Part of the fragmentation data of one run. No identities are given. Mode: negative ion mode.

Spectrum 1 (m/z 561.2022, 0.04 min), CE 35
    205.1452	266
    259.8019	224
    291.7402	355
    348.2762	356
    348.3037	214
    404.8546	216
    413.6689	243
    422.2655	313
    429.2151	261
    494.0154	462
    503.1499	328
    520.7159	999
    545.9849	227
    552.4877	217
    557.4590	221
    557.9265	432
    561.2006	683

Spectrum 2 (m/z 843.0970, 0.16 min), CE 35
    478.9059	294
    479.0677	337
    516.8557	300
    520.0933	367
    520.3318	340
    520.4639	515
    520.7178	622
    520.8469	402
    562.5278	257
    562.6668	292
    562.7576	339
    562.9554	677
    563.5389	398
    563.8354	917
    570.1765	295
    614.3972	248
    614.7466	999
    615.7947	654
    810.0548	254
    810.2409	290
    812.9114	495
    825.6593	378

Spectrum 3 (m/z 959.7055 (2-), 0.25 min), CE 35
    345.4904	462
    425.2143	398
    518.5954	300
    518.7216	305
    518.8395	449
    518.9659	361
    520.4708	290
    563.5402	391
    563.8392	921
    564.1454	368
    614.1941	787
    614.7491	550
    677.0259	579
    747.1100	953
    750.2194	535
    843.1058	685
    846.0671	608
    959.6998	999
    1127.6670	847
    1643.6172	345
    1690.0972	642
    1842.5343	464

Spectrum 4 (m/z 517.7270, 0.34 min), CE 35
    186.1240	372
    191.0630	246
    191.1384	258
    222.9103	291
    340.9692	231
    341.0548	338
    422.8030	278
    461.4141	232
    461.5430	331
    461.6654	283
    481.1449	231
    481.3245	312
    483.0753	999
    483.1823	249
    483.2430	341
    487.2008	243
    498.3859	256
    498.4372	247
    506.3775	239
    514.5377	561

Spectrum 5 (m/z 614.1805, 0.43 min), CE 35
    353.8134	225
    353.8829	177
    390.3065	147
    449.1544	175
    480.4981	331
    480.7128	302
    483.0758	336
    483.7238	271
    502.5227	206
    514.0089	211
    516.0459	139
    516.2314	201
    517.2442	159
    517.3517	191
    517.7228	999
    518.9745	233
    519.2178	427
    519.3303	144
    532.6992	208
    562.0757	482
    563.8432	726
    607.4460	190

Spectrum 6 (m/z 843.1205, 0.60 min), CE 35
    273.7328	205
    325.1549	379
    480.4919	431
    516.5927	218
    517.7222	502
    518.3444	207
    518.8394	403
    519.2148	525
    519.7167	372
    520.7221	480
    559.9037	213
    560.3360	322
    561.6364	540
    562.0826	500
    563.8389	597
    613.7342	229
    614.1879	849
    614.7462	860
    673.2326	579
    733.8056	216
    821.6086	271
    843.1110	999

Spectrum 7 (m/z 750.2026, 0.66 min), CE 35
    424.2359	224
    424.2716	229
    518.0888	435
    518.4671	337
    518.7211	321
    518.9646	456
    519.2139	586
    520.7189	564
    531.4889	222
    560.3369	479
    560.7635	587
    562.0804	687
    562.9528	672
    563.8325	472
    564.2727	343
    598.9594	307
    612.6531	999
    614.1774	789
    615.3223	259
    615.8037	489
    740.2454	267
    750.2133	675

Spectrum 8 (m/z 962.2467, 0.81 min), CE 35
    519.7150	603
    520.7172	412
    560.3296	501
    561.2006	571
    562.0776	491
    563.8401	374
    581.9330	255
    614.1633	835
    614.7457	940
    615.9143	171
    633.3163	170
    673.2286	457
    673.4046	163
    677.0320	601
    690.4851	165
    747.0942	716
    748.5662	162
    748.6431	176
    806.6359	218
    812.5310	176
    821.6060	183
    962.2488	999

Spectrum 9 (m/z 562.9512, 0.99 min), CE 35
    221.0643	191
    310.2573	210
    314.0140	250
    398.9630	195
    428.6910	219
    448.8209	182
    460.3904	206
    472.4581	413
    483.0775	356
    491.5142	207
    502.4966	403
    516.2379	276
    518.0941	212
    518.2321	212
    518.8438	202
    520.0806	182
    520.2217	285
    520.4669	411
    520.7263	386
    560.3281	624
    561.2000	710
    562.9589	999

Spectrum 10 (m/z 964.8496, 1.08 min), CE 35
    289.8161	170
    321.9018	132
    322.0277	141
    449.9118	134
    519.5998	314
    520.6448	150
    520.7198	415
    539.0984	188
    539.1591	134
    551.2742	143
    560.7740	308
    562.0786	533
    562.9586	700
    563.5547	201
    563.8421	328
    614.0465	139
    614.1722	550
    614.7514	742
    676.6890	134
    677.0313	536
    750.2111	775
    962.2612	999

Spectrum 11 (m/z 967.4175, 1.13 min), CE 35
    296.3462	230
    355.8669	338
    483.0814	406
    484.1984	249
    515.8705	320
    517.7230	375
    518.9915	245
    519.5992	232
    520.3477	255
    520.4688	339
    520.7243	359
    561.6419	388
    562.9576	902
    563.8401	670
    583.4288	305
    611.9570	351
    612.6506	687
    675.7633	426
    677.0210	451
    750.2147	644
    959.7145	344
    962.2531	999

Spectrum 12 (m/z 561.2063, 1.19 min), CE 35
    195.1550	166
    306.7556	173
    306.8757	211
    320.3218	176
    359.8410	175
    359.8687	210
    405.4152	170
    423.2054	204
    423.4269	210
    460.1443	155
    491.0208	175
    492.1841	188
    492.2261	152
    517.3446	425
    517.5709	235
    517.7231	999
    517.9722	207
    518.2109	148
    518.3478	257
    520.7168	413
    529.3355	168
    530.7529	217

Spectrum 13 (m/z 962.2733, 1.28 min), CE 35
    325.1489	329
    480.4941	483
    483.0735	305
    494.6636	174
    516.2266	180
    517.7233	999
    517.9694	344
    518.0955	159
    519.3329	227
    520.7178	266
    520.9675	280
    536.6085	230
    536.8148	204
    562.9562	987
    612.6521	762
    614.1667	483
    614.7441	838
    671.9709	246
    677.0237	730
    692.8478	221
    750.2155	754
    959.7095	500

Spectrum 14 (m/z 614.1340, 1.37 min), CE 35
    186.1849	200
    315.6907	232
    315.7487	261
    428.2220	270
    441.7728	336
    463.2788	216
    463.3492	369
    493.7562	504
    517.3507	622
    517.5214	363
    519.8568	194
    520.0873	529
    520.3410	607
    539.5629	236
    559.7869	220
    559.8929	435
    560.7610	521
    562.0705	999
    563.8383	532
    574.7526	458
    574.8734	225

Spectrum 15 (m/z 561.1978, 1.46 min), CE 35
    177.9964	682
    214.8507	377
    216.0018	440
    354.7531	451
    354.7978	338
    373.6772	454
    441.2748	375
    481.9092	350
    483.0786	999
    516.9819	424
    517.0518	330
    517.1194	347
    517.3543	811
    517.4824	617
    517.8586	682
    517.9742	747
    518.7180	399
    518.9673	621
    519.2189	947
    519.3018	331
    520.7178	993
    538.6312	733

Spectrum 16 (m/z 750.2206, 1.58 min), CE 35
    205.1330	215
    231.8112	261
    480.5008	482
    481.1388	410
    482.9607	300
    517.7263	999
    518.8430	283
    520.9678	209
    536.1024	232
    536.1843	267
    540.1366	259
    560.3305	429
    561.2042	689
    561.6417	474
    562.0790	502
    562.9568	886
    601.0728	211
    614.7474	787
    615.5222	215
    615.8005	256
    677.0188	588
    750.2128	662

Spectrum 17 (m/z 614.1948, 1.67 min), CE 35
    155.0378	219
    262.7127	192
    318.6693	163
    319.3094	257
    517.4683	258
    517.7245	894
    517.9768	420
    518.2172	160
    518.8408	159
    519.0491	148
    520.7176	313
    526.7751	191
    526.8976	191
    538.2336	272
    549.1580	161
    552.3262	173
    561.2010	701
    562.0778	415
    562.9595	999
    563.5298	264
    563.8412	797
    587.2209	177

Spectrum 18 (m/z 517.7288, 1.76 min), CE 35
    143.0591	648
    143.0823	365
    151.1578	441
    151.1623	346
    207.2614	388
    256.1797	475
    256.2389	364
    269.0226	356
    269.0835	370
    269.1171	356
    339.7127	385
    391.1994	423
    424.3781	432
    424.4677	412
    450.2804	367
    450.4153	404
    450.5034	440
    450.7895	999
    469.9691	510
    479.8484	873
    479.9601	628

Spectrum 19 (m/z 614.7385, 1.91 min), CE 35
    173.2263	220
    179.9927	203
    202.0132	194
    383.0247	202
    383.1950	220
    436.1157	203
    464.7542	207
    476.3517	264
    516.8652	219
    517.1110	263
    517.3467	335
    517.7249	816
    518.9662	356
    520.0967	290
    520.3418	459
    538.0244	220
    545.4983	211
    546.9686	213
    561.2026	999
    562.0766	739
    564.6481	265
    610.5775	395

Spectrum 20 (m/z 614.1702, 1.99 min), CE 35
    158.8851	488
    158.8990	405
    165.8693	551
    211.0346	525
    211.0795	321
    356.9544	353
    407.1242	429
    428.8046	306
    428.8459	325
    468.0764	305
    479.8617	881
    482.2314	332
    517.2637	351
    517.3511	791
    518.9682	491
    519.4948	381
    519.7120	349
    522.5419	379
    560.7611	758
    561.0626	345
    561.2053	959
    562.0839	999

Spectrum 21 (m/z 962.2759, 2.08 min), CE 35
    480.4989	329
    482.0224	213
    516.8477	185
    517.2783	192
    517.3440	201
    517.7252	999
    519.5891	321
    519.7147	357
    520.7171	232
    526.5196	204
    560.3228	531
    560.7657	471
    562.0777	603
    562.9597	545
    563.8354	522
    610.5751	421
    614.1675	398
    614.7469	547
    675.7521	565
    677.0258	381
    747.1031	648
    818.4622	182

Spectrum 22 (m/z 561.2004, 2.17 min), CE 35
    164.9943	274
    192.8205	274
    192.8436	251
    371.0308	254
    371.1279	279
    411.4154	289
    411.4579	238
    444.7960	295
    482.0267	243
    482.1623	252
    482.3173	238
    507.1872	240
    516.8438	267
    516.9790	503
    517.7240	544
    518.8388	362
    518.9680	507
    519.9710	329
    520.3391	593
    543.7459	291
    552.9758	242
    561.2018	999

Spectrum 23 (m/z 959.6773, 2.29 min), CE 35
    345.4141	185
    418.2297	186
    480.4966	420
    482.4279	183
    516.9810	203
    518.0948	201
    518.3457	160
    520.7189	418
    560.3273	404
    561.2035	696
    562.9555	795
    610.3036	190
    610.3929	163
    610.5795	226
    614.7418	309
    615.7990	205
    673.2289	608
    677.0298	469
    747.1008	591
    843.1132	999
    846.0888	400
    849.0451	260

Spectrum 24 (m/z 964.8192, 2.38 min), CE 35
    480.4933	502
    481.3613	351
    483.0711	441
    502.4919	380
    516.5938	196
    516.7366	254
    517.4809	194
    519.7260	361
    520.3502	310
    520.4694	466
    520.7280	302
    560.7698	367
    561.2045	584
    562.9608	798
    614.1992	243
    614.7473	596
    677.0325	464
    751.7709	350
    843.1108	331
    952.9351	233
    959.6938	760
    962.2609	999

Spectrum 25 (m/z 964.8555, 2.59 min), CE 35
    480.1750	345
    482.2191	262
    517.2174	350
    517.8487	261
    519.5973	331
    520.3444	387
    520.4724	356
    562.9579	284
    563.8426	372
    575.0731	271
    612.6501	491
    671.9763	371
    673.2300	645
    675.7674	464
    677.0237	450
    747.1023	624
    750.2177	799
    789.6187	478
    843.1104	999
    847.0826	386
    959.6813	454
    962.2556	701

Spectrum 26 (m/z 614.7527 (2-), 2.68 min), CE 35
    418.1913	248
    460.6309	325
    480.4971	348
    483.7165	301
    518.8450	275
    519.2167	490
    520.3389	218
    562.9560	999
    563.8389	632
    612.6479	674
    614.7487	647
    673.2354	433
    747.0900	294
    750.2179	903
    839.1825	342
    843.1000	275
    959.6967	659
    962.2604	760
    1105.4210	290
    1120.6464	423
    1122.3922	343
    1140.1396	218

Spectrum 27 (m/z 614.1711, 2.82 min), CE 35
    168.1473	194
    426.7198	187
    482.2062	194
    482.7468	270
    482.8654	173
    483.0754	441
    506.7005	190
    516.2352	271
    516.5339	218
    518.7196	173
    519.2218	425
    520.3430	389
    520.4646	384
    520.7194	479
    520.7910	301
    537.7086	299
    552.7399	178
    560.4110	178
    562.0800	427
    562.5079	325
    562.9584	999
    612.6522	378

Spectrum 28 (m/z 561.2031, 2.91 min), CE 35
    172.8469	310
    172.8562	251
    211.8626	322
    345.2357	320
    363.9698	255
    364.0355	294
    423.8550	247
    479.9243	367
    483.0728	892
    493.2731	446
    517.6217	423
    517.7169	999
    517.8430	248
    518.2202	368
    518.6887	361
    518.8430	646
    519.2128	907
    520.1743	355
    520.2165	414
    523.6372	486
    523.7017	255
    523.9358	271

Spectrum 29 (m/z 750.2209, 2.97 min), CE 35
    220.1734	190
    442.2161	188
    480.4985	443
    516.2429	321
    517.7203	999
    517.9759	287
    519.7167	408
    520.4644	434
    560.7643	406
    561.0350	201
    561.2013	529
    563.8418	750
    610.5799	428
    613.2283	187
    613.6957	212
    614.1788	422
    643.2519	281
    661.2944	306
    671.9703	468
    675.7527	554
    677.0317	215
    747.1008	652

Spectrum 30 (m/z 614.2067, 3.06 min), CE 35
    158.1687	316
    176.8072	190
    233.2571	215
    248.8364	173
    253.7824	186
    285.7549	227
    401.3220	177
    448.5372	407
    480.4940	602
    516.2412	298
    516.4536	186
    516.8149	171
    516.8562	177
    517.3514	282
    517.7228	999
    517.9727	417
    519.5865	235
    560.7667	295
    561.6379	272
    562.0775	684
    563.8345	539
    563.9016	170

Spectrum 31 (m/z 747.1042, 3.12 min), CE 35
    297.9196	254
    334.2295	234
    334.8239	228
    334.8528	226
    352.7983	247
    482.4230	323
    517.8544	279
    519.9642	272
    520.3317	316
    520.7186	457
    537.2268	232
    560.3288	612
    561.1956	300
    562.9572	972
    613.5787	228
    614.1559	679
    614.7419	999
    649.9847	271
    675.1964	254
    677.0274	471
    690.9304	976
    747.1063	842

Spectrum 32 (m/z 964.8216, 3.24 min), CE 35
    483.0784	481
    516.9841	305
    517.3550	517
    517.7246	999
    518.8398	373
    520.4699	370
    520.7172	380
    520.9638	301
    521.0970	271
    539.3596	301
    544.0516	307
    560.3297	508
    561.0428	285
    561.2047	714
    562.9578	751
    614.1409	429
    614.7472	777
    673.2290	480
    677.0329	624
    748.9891	268
    750.2145	519
    959.6962	796

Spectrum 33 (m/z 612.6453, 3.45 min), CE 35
    155.8910	207
    249.2168	205
    253.2251	223
    258.1950	256
    290.9189	423
    458.3872	216
    490.2018	212
    517.3530	453
    518.9646	299
    519.2145	748
    520.2214	357
    520.3412	215
    520.4670	605
    541.7562	337
    553.1594	248
    558.0629	217
    558.1329	231
    560.7657	674
    562.0812	760
    562.9571	999
    563.8373	457
    610.0321	221

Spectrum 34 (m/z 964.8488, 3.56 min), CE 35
    481.1398	246
    483.0782	463
    516.7449	280
    516.9832	284
    518.8347	199
    519.2190	629
    520.3514	221
    520.4710	311
    520.7178	376
    560.3294	546
    560.7623	347
    562.9583	999
    565.1550	191
    565.4844	181
    611.9680	223
    612.6525	784
    614.7473	811
    673.2277	376
    746.8012	180
    748.3462	286
    750.2195	835
    962.2564	639

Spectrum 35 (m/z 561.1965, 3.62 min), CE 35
    184.1674	202
    185.1673	278
    299.2297	196
    299.2863	247
    335.2718	204
    337.9647	244
    399.7869	220
    403.0380	190
    403.0853	265
    403.2966	226
    413.7955	216
    443.7233	244
    480.4973	612
    481.3426	208
    516.8506	504
    517.1591	193
    517.2327	177
    517.4753	182
    517.7233	999
    530.1284	240
    531.0079	231
    531.1175	225

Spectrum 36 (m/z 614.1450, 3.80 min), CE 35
    272.2268	204
    334.3993	218
    480.9691	197
    481.1372	460
    481.3427	296
    483.0734	318
    517.3535	209
    517.4729	225
    517.7234	794
    517.8391	210
    518.7153	195
    519.2171	470
    519.3412	255
    519.7187	247
    519.9672	357
    520.2205	231
    520.3401	314
    520.4700	415
    560.3259	339
    561.2087	607
    562.9591	999
    563.8276	283

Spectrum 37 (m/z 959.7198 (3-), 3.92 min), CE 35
    282.6978	297
    368.5031	371
    425.1941	392
    517.3539	304
    517.7241	624
    519.7123	345
    520.4678	387
    520.7213	539
    561.2009	999
    562.9620	871
    563.8419	701
    610.5720	397
    612.6580	544
    677.0298	619
    750.2180	785
    846.0924	515
    962.2441	620
    1082.4778	342
    1127.6517	755
    1162.1522	336
    1744.3208	345
    1961.5155	349

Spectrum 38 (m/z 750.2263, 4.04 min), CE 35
    415.1743	213
    481.1403	177
    515.5053	187
    517.3502	260
    517.7216	439
    517.8807	219
    518.8373	192
    520.0989	237
    560.3279	651
    561.2020	699
    561.4306	204
    562.0800	513
    562.9566	999
    563.1403	165
    563.6835	170
    563.8392	766
    673.2331	526
    675.3402	241
    675.7520	443
    676.6097	178
    677.0308	394
    696.3391	169

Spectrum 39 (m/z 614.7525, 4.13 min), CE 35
    251.2576	219
    461.4758	207
    483.0766	356
    516.7404	198
    516.9776	268
    517.3535	317
    517.4139	274
    517.7209	999
    517.9634	256
    518.0935	275
    518.3247	239
    518.4648	286
    518.7135	317
    518.8485	310
    520.4663	412
    559.4954	199
    559.8928	271
    560.3312	529
    560.7630	430
    604.6151	208
    604.8011	327
    614.7472	778

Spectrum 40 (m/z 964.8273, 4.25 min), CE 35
    480.4972	479
    483.2520	304
    516.6052	281
    516.7263	289
    517.3438	425
    517.4758	274
    517.7236	964
    518.3419	388
    518.4667	308
    559.9062	363
    560.7568	553
    561.9407	272
    562.0783	346
    562.9575	989
    614.1542	299
    614.2094	294
    673.2304	717
    675.7627	579
    751.8140	273
    959.4705	278
    959.6927	999
    962.2728	993

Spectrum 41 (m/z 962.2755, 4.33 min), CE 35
    450.7904	263
    451.2256	195
    517.2258	201
    517.3521	204
    517.7223	832
    518.4706	247
    518.7183	361
    518.8467	232
    520.7173	424
    520.9734	193
    560.7618	345
    561.2039	493
    610.5751	378
    614.7402	456
    616.8536	339
    677.0303	400
    746.4069	197
    747.1005	490
    843.1125	999
    951.8556	235
    959.7115	473
    962.2632	306

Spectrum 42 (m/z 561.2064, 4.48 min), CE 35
    163.8331	183
    192.0445	165
    196.2321	192
    337.3821	274
    386.2473	192
    388.2967	163
    422.9388	134
    441.0748	145
    513.3832	164
    517.3494	369
    517.7247	999
    519.2178	546
    520.2192	274
    520.3418	253
    520.5765	192
    520.7195	414
    520.9730	191
    521.1292	170
    521.2878	161
    527.7003	130
    531.0460	168
    531.3857	191

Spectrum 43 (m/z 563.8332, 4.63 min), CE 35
    239.0677	225
    307.9722	294
    444.3730	281
    444.5406	228
    450.5047	403
    480.4908	344
    480.7151	256
    480.8226	255
    481.1370	294
    483.0746	504
    483.4000	234
    517.4747	330
    517.7238	796
    520.0933	356
    520.2023	366
    520.4672	493
    533.8176	345
    560.3276	655
    561.2044	876
    561.9410	247
    562.0812	688
    563.8394	999

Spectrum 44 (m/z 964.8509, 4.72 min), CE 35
    480.4958	418
    483.0772	458
    486.0189	202
    517.7222	999
    517.9680	236
    518.0984	218
    519.2161	294
    520.4649	296
    520.7203	428
    535.4117	218
    560.3315	335
    561.2018	700
    563.8412	380
    576.4988	281
    611.6073	330
    611.9666	234
    615.7944	338
    673.2335	434
    750.2123	545
    843.1086	701
    844.4127	208
    964.8377	717

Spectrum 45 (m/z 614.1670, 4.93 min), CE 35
    232.2470	154
    256.9211	148
    465.8787	267
    480.5025	272
    482.1068	357
    515.3555	161
    517.7252	997
    517.9766	208
    518.8768	166
    518.9604	271
    520.3412	300
    520.7188	230
    520.8483	165
    529.6520	150
    560.3188	262
    560.7702	287
    560.8765	172
    561.2075	601
    561.9809	159
    562.9579	999
    563.8378	715
    564.0469	147

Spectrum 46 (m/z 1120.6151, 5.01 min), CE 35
    483.7219	332
    502.3859	195
    517.7273	801
    517.9794	203
    518.0958	268
    518.3480	239
    519.5874	177
    519.7157	210
    520.4728	302
    560.3259	426
    562.9550	659
    563.8414	285
    564.2875	173
    614.7470	771
    843.1051	999
    843.7327	183
    903.9939	178
    958.2477	180
    959.7075	693
    962.2489	635
    967.4246	630
    1105.4662	326

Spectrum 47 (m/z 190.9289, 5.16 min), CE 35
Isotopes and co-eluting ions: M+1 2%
    146.9386	999

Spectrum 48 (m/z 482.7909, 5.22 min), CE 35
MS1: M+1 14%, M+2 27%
    124.0751	492
    124.0767	498
    141.0071	373
    146.8187	537
    146.8288	475
    146.9712	436
    147.8795	459
    170.0433	542
    182.1044	999
    190.9826	465
    190.9903	394
    193.2450	919
    284.2883	387
    294.1096	438
    294.1800	437
    384.8765	669
    480.3546	504

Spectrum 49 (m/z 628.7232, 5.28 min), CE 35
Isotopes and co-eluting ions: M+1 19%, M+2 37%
    205.1629	153
    290.9247	275
    483.2902	255
    501.0196	192
    517.3572	259
    517.7247	999
    518.0996	154
    518.3489	189
    518.5461	161
    518.9661	226
    519.7172	278
    519.9623	262
    520.4665	355
    520.7164	428
    560.9286	205
    562.0772	409
    562.9602	530
    565.2520	150
    610.5789	377
    611.9628	305
    614.1664	578
    614.7457	755

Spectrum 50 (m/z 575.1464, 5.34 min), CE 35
    163.8339	171
    209.9989	158
    210.0288	190
    227.9166	149
    232.2380	165
    237.1453	254
    237.1887	193
    410.9040	187
    422.7253	150
    422.7960	248
    482.9596	201
    483.0758	479
    518.0953	165
    519.2156	183
    519.3428	178
    519.5937	180
    519.9715	319
    520.4693	439
    530.7766	211
    561.0744	159
    562.8359	154
    562.9579	999

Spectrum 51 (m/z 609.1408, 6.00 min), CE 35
    186.0615	226
    290.8797	151
    290.9293	154
    294.9677	142
    307.0887	202
    342.0759	149
    481.9023	168
    482.0104	168
    483.0714	378
    484.9584	151
    502.5994	177
    502.6573	159
    516.2383	318
    516.7304	229
    516.8321	164
    516.9793	378
    517.7237	999
    531.0306	142
    559.8838	333
    560.7579	187
    561.2055	383
    603.0468	195

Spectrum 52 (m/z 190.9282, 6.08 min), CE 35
    146.9386	999

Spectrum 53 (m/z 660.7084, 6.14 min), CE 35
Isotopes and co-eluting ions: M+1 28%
    216.1153	329
    251.2628	385
    435.5224	308
    479.8492	341
    482.1081	382
    519.4536	254
    519.5949	243
    519.7124	346
    520.3428	433
    520.4683	479
    520.7197	731
    520.8333	258
    527.2001	285
    528.2242	226
    543.6086	245
    560.3321	976
    561.2032	746
    561.6406	354
    562.0799	520
    562.9580	999
    563.8355	428
    614.1906	616

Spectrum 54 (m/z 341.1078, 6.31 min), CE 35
    92.9279	411
    111.1396	385
    177.9375	303
    177.9439	304
    183.8687	334
    183.8809	301
    219.0819	436
    219.1401	328
    230.1067	357
    242.8774	372
    242.9670	383
    285.0851	334
    290.1032	507
    290.1419	372
    296.8465	999
    301.2987	348
    335.8375	378
    336.0652	493

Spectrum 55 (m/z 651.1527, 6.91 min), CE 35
    225.7519	180
    260.7232	168
    266.1038	148
    268.9249	355
    289.7867	244
    382.8892	180
    415.6927	236
    480.4945	591
    480.5555	159
    481.1363	345
    492.9548	209
    517.7183	434
    518.8449	269
    519.2150	999
    562.6705	283
    562.8265	156
    562.9551	739
    563.5558	158
    563.8391	682
    610.5699	427
    612.6483	687

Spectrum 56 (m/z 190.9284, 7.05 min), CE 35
    146.9386	999

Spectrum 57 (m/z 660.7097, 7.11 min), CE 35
    204.8334	255
    225.8163	241
    425.2013	391
    479.8562	360
    481.1409	557
    482.1107	491
    482.8629	261
    483.0766	468
    515.8611	281
    516.4756	246
    516.7309	450
    518.7107	323
    519.2157	859
    520.3457	348
    520.4695	459
    520.7181	449
    520.9681	332
    561.1984	905
    562.9577	999
    563.5494	333
    563.8389	587
    612.6545	727

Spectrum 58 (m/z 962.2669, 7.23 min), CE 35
    278.3076	343
    321.7011	301
    479.8603	589
    482.1046	786
    483.0742	597
    518.0924	333
    519.5910	391
    519.7167	660
    519.9645	537
    520.7163	422
    520.8426	405
    560.7681	699
    562.0804	984
    563.8376	922
    610.5728	507
    612.6512	691
    633.5017	385
    677.0269	638
    747.1066	942
    843.1118	999
    895.2305	307
    921.2346	328

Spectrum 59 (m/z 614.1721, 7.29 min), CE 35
    206.9742	188
    263.2153	200
    297.2384	187
    402.1869	201
    448.2662	220
    482.1040	452
    517.3492	188
    517.4783	296
    517.7230	999
    517.9731	283
    518.0935	213
    518.2138	214
    518.9716	188
    519.2166	701
    519.4375	185
    519.5923	278
    520.2147	229
    520.4689	314
    520.7164	461
    535.6355	281
    562.9586	930
    612.6526	547

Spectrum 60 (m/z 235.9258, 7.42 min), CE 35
    55.8974	29
    58.0050	28
    62.0253	31
    66.0004	29
    74.0511	40
    74.0537	29
    74.0584	32
    77.9128	31
    83.9444	36
    117.0242	28
    120.0030	59
    121.9958	42
    145.9309	999
    147.9555	38
    147.9649	53
    189.9346	34
    190.0063	43
    191.8609	34
    191.9361	282
    191.9546	671
    213.8844	38
    225.0637	60

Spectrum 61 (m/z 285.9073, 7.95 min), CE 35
    68.9640	51
    71.0932	61
    82.8724	69
    96.9721	49
    105.9445	49
    109.1441	52
    126.1002	59
    138.1615	61
    147.1344	57
    147.1642	64
    147.1708	50
    150.0558	55
    166.8776	51
    170.9264	63
    188.1364	49
    188.1426	51
    232.7974	61
    239.9030	999
    239.9216	243
    272.6955	61
    280.7901	48
    280.8979	47

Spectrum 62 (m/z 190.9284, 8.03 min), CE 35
    146.9386	999

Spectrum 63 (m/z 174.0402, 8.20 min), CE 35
    56.9459	655
    56.9481	680
    59.9689	802
    61.9711	709
    65.0801	696
    67.0467	626
    80.0005	835
    80.0093	756
    93.9263	822
    93.9296	756
    102.9358	587
    117.8713	567
    117.8909	619
    127.8311	711
    130.0747	696
    135.0542	823
    142.8582	621
    155.8863	567
    159.1312	803
    159.1895	574
    163.8303	999
    163.8487	879

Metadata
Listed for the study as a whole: Petroselinum crispum, blank sample
Mass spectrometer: LTQ-FT (Thermo Fisher Scientific)
Sample: cultivar: Paramount; treatment: cultivation shelf grown; organism: Petroselinum crispum; tissue: root
Study: LC-MS analysis of parsley
